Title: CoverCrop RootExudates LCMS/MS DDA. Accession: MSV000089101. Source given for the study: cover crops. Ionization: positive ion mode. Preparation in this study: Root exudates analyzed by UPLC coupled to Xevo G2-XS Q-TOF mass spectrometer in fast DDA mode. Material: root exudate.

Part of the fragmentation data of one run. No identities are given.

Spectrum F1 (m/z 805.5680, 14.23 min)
81.069 42
186.096 40
240.055 40
267.148 40
309.185 44
311.347 100
337.254 62
452.268 62
549.025 48
619.419 68
639.394 42
648.163 44
723.989 42
725.580 56
734.568 66
743.697 44
747.564 56
766.415 50

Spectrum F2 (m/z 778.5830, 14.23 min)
169.086 3
171.098 2
210.158 2
380.139 2
387.153 3
482.361 4
494.350 3
504.128 3
537.530 3
591.493 2
606.451 2
635.497 3
673.648 2
697.975 4
715.461 2
742.545 2
761.639 2
778.586 100

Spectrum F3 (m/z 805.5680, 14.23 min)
139.147 3
211.177 3
233.182 2
243.118 3
283.269 3
299.127 3
417.298 2
528.364 2
546.361 2
636.511 3
657.334 2
723.999 3
805.572 100

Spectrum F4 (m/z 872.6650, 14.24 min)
584.509 97
631.541 81
641.496 53
702.645 56
719.509 58
730.135 50
815.593 50
821.641 100
832.980 50
854.553 50

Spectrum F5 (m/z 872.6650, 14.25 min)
498.418 8
577.569 8
601.526 9
619.544 13
637.171 8
655.396 11
655.807 24
682.269 18
702.935 11
704.543 9
743.551 11
745.602 11
759.710 12
799.625 15
815.714 9
845.093 8
854.503 10
872.652 100

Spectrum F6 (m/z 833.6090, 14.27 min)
236.150 5
281.049 6
282.057 4
320.191 4
410.154 4
463.100 4
481.364 4
517.343 4
564.481 4
577.104 4
589.490 4
593.690 4
621.514 4
651.525 8
735.470 4
761.602 7
790.477 7
833.616 100

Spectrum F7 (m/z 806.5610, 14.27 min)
209.091 100
211.025 49
225.093 61
252.200 59
362.113 51
436.365 68
452.181 66
509.024 49
564.456 54
586.478 56
597.410 56
637.981 66
645.562 49
663.465 56
731.482 71
743.566 51
745.171 73
769.535 59

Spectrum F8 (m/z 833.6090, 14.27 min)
281.049 4
317.152 6
490.072 4
504.122 4
534.438 4
575.504 4
586.943 10
627.093 4
629.242 5
645.495 4
645.636 4
660.529 4
662.469 4
749.567 4
749.597 5
757.587 4
817.963 4
833.614 100

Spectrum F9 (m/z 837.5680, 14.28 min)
265.223 6
277.206 5
317.199 15
341.006 5
357.069 5
357.355 6
443.361 7
472.842 7
477.988 5
482.382 10
517.245 5
545.541 6
563.484 5
584.446 6
717.533 5
792.993 5
801.577 15
837.574 100

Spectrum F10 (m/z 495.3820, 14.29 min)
114.065 100
133.078 51
233.225 23
265.253 21
283.175 21
283.187 28
411.188 23
423.259 21
423.313 21
449.394 23

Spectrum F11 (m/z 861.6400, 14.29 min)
215.149 7
331.223 6
443.301 6
444.301 10
461.956 6
463.258 6
531.086 7
564.447 6
614.719 10
644.024 6
694.943 8
781.587 6
800.585 11
801.143 5
826.593 6
833.052 8
849.044 8
861.640 100

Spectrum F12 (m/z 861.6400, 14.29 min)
255.123 7
377.343 5
402.211 6
427.366 5
531.532 5
563.554 5
573.436 5
576.135 5
577.436 12
590.468 7
607.252 6
626.423 5
640.505 6
799.603 12
799.711 6
818.573 6
861.643 100

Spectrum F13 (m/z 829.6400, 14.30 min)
185.081 8
215.138 7
255.195 8
411.499 8
468.364 8
591.519 12
601.220 8
643.509 8
715.591 7
737.482 11
756.452 8
812.550 9
829.644 100

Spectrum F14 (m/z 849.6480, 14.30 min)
267.002 7
342.027 7
357.078 5
371.097 5
372.116 5
373.104 10
429.071 6
445.107 8
521.134 10
533.393 8
559.921 20
650.342 6
683.970 7
704.485 5
768.721 7
804.586 5
823.555 6
849.642 100

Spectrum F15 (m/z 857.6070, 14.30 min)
102.058 57
255.158 63
270.166 66
352.249 51
355.289 100
512.400 57
535.403 54
539.386 60
613.478 54
640.925 51
739.081 71
772.640 63
780.198 57
813.726 54

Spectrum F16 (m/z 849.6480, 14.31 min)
240.174 3
282.039 3
299.091 3
341.012 3
356.082 5
371.098 5
371.120 25
372.105 2
446.111 3
447.109 3
533.411 3
566.431 3
650.451 3
768.969 4
788.611 2
832.616 2
832.657 2
849.648 100

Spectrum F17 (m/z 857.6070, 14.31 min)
233.922 47
248.926 32
264.177 35
311.945 25
390.247 22
491.337 41
532.375 26
534.470 25
618.160 28
739.612 22
777.009 27
797.574 26
797.805 26
811.714 33
821.601 23
828.531 37
857.607 100

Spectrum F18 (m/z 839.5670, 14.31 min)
173.117 5
221.090 8
253.226 7
267.174 5
339.232 9
357.086 6
427.217 5
448.962 6
462.368 8
549.493 6
755.511 6
785.470 5
794.566 5
803.605 14
803.621 6
804.600 5
804.630 5
839.575 100

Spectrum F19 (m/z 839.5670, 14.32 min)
100.112 3
157.100 2
224.072 3
301.076 4
359.271 5
369.357 3
493.408 3
515.759 5
537.445 4
549.477 3
593.411 3
647.090 2
706.610 4
756.958 3
777.489 4
787.611 3
801.593 13
839.576 100

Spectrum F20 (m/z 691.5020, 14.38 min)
406.977 5
517.413 5
517.433 4
646.571 16
653.537 6
656.561 5
670.302 5
674.492 5
679.464 12
691.512 100

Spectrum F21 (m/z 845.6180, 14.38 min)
275.185 2
335.228 2
341.325 4
431.437 2
437.231 2
604.397 2
691.497 2
722.516 2
747.535 3
756.575 3
800.569 2
801.480 2
810.574 2
813.652 2
845.617 100

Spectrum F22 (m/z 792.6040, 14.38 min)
161.122 1
210.187 1
261.269 1
364.197 2
369.372 1
438.191 1
450.321 1
508.339 2
514.148 1
522.435 2
597.381 1
629.468 2
648.540 1
663.429 1
709.931 1
729.429 1
792.605 100

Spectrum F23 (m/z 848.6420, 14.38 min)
96.084 5
221.082 6
223.065 6
281.054 8
343.022 6
355.089 8
371.101 10
378.267 5
431.106 7
445.125 5
455.824 7
558.350 12
604.739 5
686.615 6
722.971 6
789.596 5
831.592 5
848.639 100

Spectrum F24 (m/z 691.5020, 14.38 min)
223.180 92
301.080 50
328.260 60
367.400 85
391.264 85
393.752 47
433.095 47
530.563 45
534.046 100
663.424 55
665.483 60
673.596 77
688.555 65

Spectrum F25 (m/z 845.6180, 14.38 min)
59.063 8
215.143 2
347.284 2
363.900 3
408.045 2
491.421 3
500.349 3
536.742 2
575.392 2
640.836 2
688.062 3
727.512 3
771.978 2
784.589 2
800.610 3
805.472 2
810.635 2
845.623 100

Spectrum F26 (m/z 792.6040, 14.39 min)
133.082 2
197.157 2
219.133 2
327.283 2
343.184 3
527.481 2
536.443 9
537.453 3
551.508 3
569.465 3
599.401 2
616.422 2
637.395 4
653.242 2
713.312 2
721.497 2
759.674 2
792.606 100

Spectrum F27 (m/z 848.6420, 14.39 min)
69.045 46
117.086 42
153.055 26
264.196 32
295.271 28
323.717 64
341.009 26
355.073 28
357.059 28
370.117 100
431.273 33
511.325 31
676.581 71
717.962 32
724.244 31
804.592 33
811.590 81
813.656 31

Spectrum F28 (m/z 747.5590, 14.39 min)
117.094 4
195.007 6
211.100 4
251.091 5
468.186 4
491.304 4
491.381 4
492.382 5
530.091 5
567.560 3
587.454 3
663.476 3
669.575 3
690.573 4
710.738 4
711.607 8
744.816 6
747.562 100

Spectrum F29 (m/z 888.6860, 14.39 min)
101.115 15
186.127 25
243.155 18
308.181 20
469.295 13
471.422 13
520.409 28
558.212 14
603.520 14
604.392 33
618.912 14
631.353 18
672.763 14
806.963 15
824.540 14
850.566 15
872.916 25
888.679 100

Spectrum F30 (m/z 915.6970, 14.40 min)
404.757 6
415.427 5
515.545 6
528.452 6
542.126 6
602.536 6
617.495 5
781.654 13
799.579 11
799.794 10
821.858 6
834.939 8
871.031 5
874.102 15
874.963 6
875.101 7
899.338 6
915.686 100

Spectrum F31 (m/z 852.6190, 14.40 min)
100.114 64
299.087 37
343.021 30
358.073 20
364.259 24
470.358 21
475.300 36
491.384 33
540.601 22
641.515 22
659.490 27
771.961 23
796.899 100
808.675 36
816.634 26
835.586 42
847.237 26
852.612 31

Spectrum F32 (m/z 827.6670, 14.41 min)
175.139 8
193.201 26
248.247 11
261.214 9
302.318 9
419.286 8
461.319 13
487.226 8
580.508 9
594.461 24
641.414 8
649.238 8
650.852 9
747.585 9
764.602 8
811.856 9
812.298 9
827.678 100

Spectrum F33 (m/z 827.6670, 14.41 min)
169.081 31
227.131 38
252.159 36
463.325 33
483.350 84
483.365 100
483.395 33
484.367 33
485.394 33
509.378 35
650.503 35
668.781 42
676.566 36
783.522 45
786.501 35
786.554 40
791.624 40
812.011 57

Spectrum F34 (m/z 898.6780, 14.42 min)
116.110 12
240.157 7
385.184 11
439.349 6
475.908 6
503.312 5
578.453 5
603.751 6
650.445 6
739.737 8
813.589 6
814.599 5
841.636 10
898.675 100

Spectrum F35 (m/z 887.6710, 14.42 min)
85.072 22
129.074 7
342.098 8
476.281 8
568.402 9
580.495 7
622.553 8
649.629 7
664.579 11
665.074 7
668.220 7
798.610 7
803.603 16
804.924 7
805.609 7
825.594 61
875.091 10
887.672 100

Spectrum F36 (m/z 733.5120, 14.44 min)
105.073 31
211.052 20
389.344 26
395.238 38
397.186 30
449.328 20
453.793 29
478.362 26
503.192 23
505.331 20
535.339 30
635.384 22
648.500 21
649.527 27
652.938 23
675.431 20
675.576 42
733.518 100

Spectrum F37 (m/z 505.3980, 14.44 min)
193.080 96
220.148 72
385.229 72
431.210 84
465.407 100

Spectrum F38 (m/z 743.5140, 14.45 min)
235.176 42
267.172 32
273.194 31
344.761 32
355.070 53
389.262 31
400.756 34
409.153 32
439.338 34
481.357 35
487.338 100
496.317 58
531.455 34
545.859 56
641.946 81
684.436 35
727.987 58
732.241 47

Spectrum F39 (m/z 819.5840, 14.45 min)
153.165 3
273.106 3
437.302 3
482.303 5
487.345 3
493.301 3
537.422 3
542.516 4
542.627 3
603.837 3
643.522 5
693.488 2
708.211 4
729.617 3
756.578 3
791.602 6
817.491 5
819.577 100

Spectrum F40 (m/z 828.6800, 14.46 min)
166.098 23
200.942 33
273.157 51
314.220 30
383.193 29
483.381 55
484.357 23
512.415 34
577.517 23
609.504 30
660.098 34
670.443 35
692.482 29
770.688 28
771.606 35
783.628 25
788.966 24
828.680 100

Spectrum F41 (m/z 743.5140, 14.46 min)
276.122 27
277.095 33
379.242 60
408.404 27
438.289 40
441.383 29
452.345 38
456.378 42
467.311 64
487.325 27
585.494 34
655.995 40
662.435 34
703.578 33
708.593 32
719.908 44
725.499 29
736.038 100

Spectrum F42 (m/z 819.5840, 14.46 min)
293.703 3
346.239 3
359.277 4
438.943 3
461.974 4
462.266 3
467.305 3
533.401 3
547.389 3
574.414 3
754.535 3
763.562 4
783.487 3
792.583 3
801.157 3
817.700 3
819.585 100

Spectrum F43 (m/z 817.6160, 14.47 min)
282.051 3
358.263 4
412.178 3
423.184 3
451.525 5
480.220 3
519.391 4
540.382 4
548.102 4
576.393 3
590.057 3
690.984 3
701.575 3
759.637 8
789.591 3
799.454 3
817.627 100

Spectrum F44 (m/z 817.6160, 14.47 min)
151.082 5
173.096 5
238.110 10
243.930 5
370.304 5
384.241 5
408.391 5
466.753 6
683.579 5
737.666 5
760.634 8
772.555 6
777.509 5
789.595 8
817.626 100

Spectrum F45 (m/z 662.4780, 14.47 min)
71.085 31
136.055 24
136.062 67
181.154 26
267.234 26
281.164 26
295.217 35
399.941 30
410.311 39
411.286 29
551.312 28
551.355 58
599.511 29
607.388 23
607.409 100
615.959 55
627.550 24
662.486 74

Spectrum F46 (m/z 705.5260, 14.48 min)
139.150 5
325.213 6
550.685 5
551.339 5
603.643 6
606.442 8
629.689 5
646.521 6
664.518 9
670.774 6
677.491 6
705.527 100

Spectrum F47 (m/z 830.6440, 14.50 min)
177.166 5
247.187 5
259.129 4
353.205 5
379.061 4
552.420 5
554.884 5
705.487 5
758.567 5
781.552 5
785.632 5
790.923 5
827.276 4
830.650 100

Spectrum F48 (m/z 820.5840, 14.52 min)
69.043 38
107.972 42
223.129 40
266.211 38
311.324 44
405.229 38
407.255 40
489.039 65
596.442 38
611.318 38
653.377 42
696.773 65
707.098 42
709.514 100
763.571 40
802.665 62

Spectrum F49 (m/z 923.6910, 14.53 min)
57.032 26
342.198 40
446.135 29
486.976 35
506.393 28
520.219 72
597.438 40
622.435 34
641.948 31
705.493 26
772.088 26
796.945 37
799.004 54
805.617 53
824.786 40
923.692 100

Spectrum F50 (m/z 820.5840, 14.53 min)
207.144 83
217.082 61
282.249 46
336.146 51
485.078 63
501.321 51
518.076 54
523.397 73
593.450 46
604.473 49
621.383 46
651.358 46
733.694 71
735.275 54
738.930 51
739.947 59
777.521 59
804.680 100

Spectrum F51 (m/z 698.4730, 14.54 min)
232.099 60
300.085 83
300.154 77
355.077 97
379.355 70
421.263 100
497.601 100
555.458 83
571.362 60
620.893 67
626.397 67
652.546 70
653.460 73
657.608 70
679.446 60
680.457 60
680.496 63

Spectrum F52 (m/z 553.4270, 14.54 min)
210.145 43
225.168 41
273.133 39
277.098 37
327.206 39
387.316 76
449.412 41
508.458 100
542.023 37
543.972 69
544.049 49

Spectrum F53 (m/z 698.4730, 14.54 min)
259.140 83
317.250 46
357.276 40
413.335 37
495.331 48
533.853 38
551.362 46
641.620 87
644.610 35
663.643 100
679.825 63
681.535 35

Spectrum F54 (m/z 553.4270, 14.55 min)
248.133 62
277.181 50
327.202 100
408.998 50
508.310 56

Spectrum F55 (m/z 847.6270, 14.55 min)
207.142 7
212.156 7
262.995 6
317.144 5
363.324 5
505.272 9
552.083 13
561.764 8
564.469 6
591.062 7
612.207 5
671.461 7
692.262 8
713.501 5
804.644 5
813.539 12
847.632 100

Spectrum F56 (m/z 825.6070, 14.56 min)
278.185 51
315.207 65
389.152 38
416.253 44
459.453 58
489.402 100
497.358 47
525.385 42
593.508 47
594.542 38
617.513 62
647.490 55
721.971 58
725.975 47
784.923 47
788.505 49

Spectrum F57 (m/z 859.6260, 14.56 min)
180.185 9
285.138 6
291.212 7
391.278 11
441.294 9
537.915 7
556.405 7
635.523 13
759.631 6
797.558 8
815.559 9
815.650 6
859.613 100

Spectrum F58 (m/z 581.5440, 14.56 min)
100.114 9
131.050 12
192.142 14
211.009 9
249.172 27
281.140 10
282.279 41
297.301 11
310.321 14
310.338 10
325.334 35
326.327 11
343.333 100
349.340 20
409.259 20
563.538 33
564.580 26
581.552 27

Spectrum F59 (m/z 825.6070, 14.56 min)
211.158 56
294.147 71
324.835 74
353.147 88
383.322 82
496.385 62
511.390 65
538.161 79
545.349 88
568.526 97
653.479 59
654.134 100
691.883 74
767.664 71
774.912 59
789.605 53
797.541 59
807.635 62

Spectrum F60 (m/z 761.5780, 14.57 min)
236.194 2
409.267 2
467.810 2
496.320 2
525.337 2
604.484 2
610.471 2
637.353 2
679.251 2
680.011 6
680.593 7
699.473 2
715.455 3
715.568 2
720.964 5
725.681 2
743.443 2
761.580 100

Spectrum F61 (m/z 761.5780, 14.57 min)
115.079 100
163.139 36
228.810 54
267.332 50
287.191 42
331.295 44
360.373 52
394.010 40
409.252 40
456.354 56
491.331 52
491.367 40
524.559 38
525.865 48
548.924 56
671.437 38
677.532 38
748.259 38

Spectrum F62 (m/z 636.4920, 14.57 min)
109.103 41
199.178 28
247.226 33
323.250 21
336.695 47
379.296 29
380.296 29
392.093 26
405.321 22
410.051 22
440.375 28
509.010 43
564.219 24
608.382 100
609.436 22
626.207 35

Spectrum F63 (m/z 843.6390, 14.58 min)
278.180 6
476.304 6
553.422 6
569.960 6
574.367 6
609.085 10
609.232 16
658.447 6
685.802 6
692.444 6
758.440 8
801.526 8
802.903 7
830.859 6
843.637 100

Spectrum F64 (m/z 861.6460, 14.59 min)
371.306 5
441.309 4
498.246 5
623.452 5
633.497 4
679.530 4
705.525 4
745.587 12
777.435 6
804.600 5
861.649 100

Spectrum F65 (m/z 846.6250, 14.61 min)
341.827 11
383.249 14
491.298 10
492.346 11
529.352 10
672.483 13
694.480 16
694.651 11
711.657 11
726.138 11
730.675 11
812.549 10
819.478 10
846.629 100

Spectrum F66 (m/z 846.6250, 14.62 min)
236.151 59
259.054 65
277.210 88
362.277 82
370.314 65
450.294 56
531.346 53
575.428 53
661.415 59
661.478 59
742.188 100
744.603 100
783.840 53
802.622 56
814.660 65
818.500 53
830.067 56
844.516 74

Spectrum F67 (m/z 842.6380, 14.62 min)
253.295 57
381.186 89
441.300 43
444.210 52
446.127 43
459.250 45
477.093 55
562.848 55
587.345 43
648.745 45
655.587 45
658.471 41
666.484 43
757.537 66
758.534 41
764.939 100
775.070 41
806.608 43

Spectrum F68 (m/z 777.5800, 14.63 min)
180.987 3
227.062 3
302.041 3
345.068 2
353.281 2
468.952 2
491.764 3
554.761 2
574.110 3
593.407 3
615.601 2
630.513 4
649.941 3
696.987 4
777.586 100

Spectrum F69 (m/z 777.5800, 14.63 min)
119.088 7
305.100 7
357.089 7
508.688 7
579.261 7
609.557 9
644.522 7
693.479 10
697.663 15
703.849 6
715.483 7
759.591 8
777.571 100

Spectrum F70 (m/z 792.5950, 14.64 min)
116.084 5
137.055 8
192.979 5
220.125 14
281.236 7
346.035 5
424.365 5
535.325 5
550.358 12
594.148 5
625.108 13
680.506 7
734.380 8
747.621 6
757.571 10
792.592 100

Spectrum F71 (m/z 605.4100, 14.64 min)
86.907 53
177.107 50
184.095 58
221.192 72
336.218 61
487.269 56
515.358 56
602.398 100

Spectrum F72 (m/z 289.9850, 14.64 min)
163.125 9
185.132 7
205.015 5
209.148 10
244.171 6
248.945 6
248.995 100
249.983 12
249.999 31
250.983 15
267.005 8

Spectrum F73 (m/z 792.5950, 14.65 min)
107.085 6
210.151 5
313.156 5
470.904 6
494.385 5
496.408 5
563.140 6
587.461 5
719.787 6
729.699 6
758.621 4
784.205 5
792.594 100

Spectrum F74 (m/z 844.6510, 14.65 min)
181.091 9
359.211 4
373.160 5
405.186 4
411.443 5
435.319 4
604.397 3
625.124 3
658.099 4
668.654 5
758.495 5
799.720 3
801.032 4
808.944 11
828.653 8
843.084 3
844.648 100
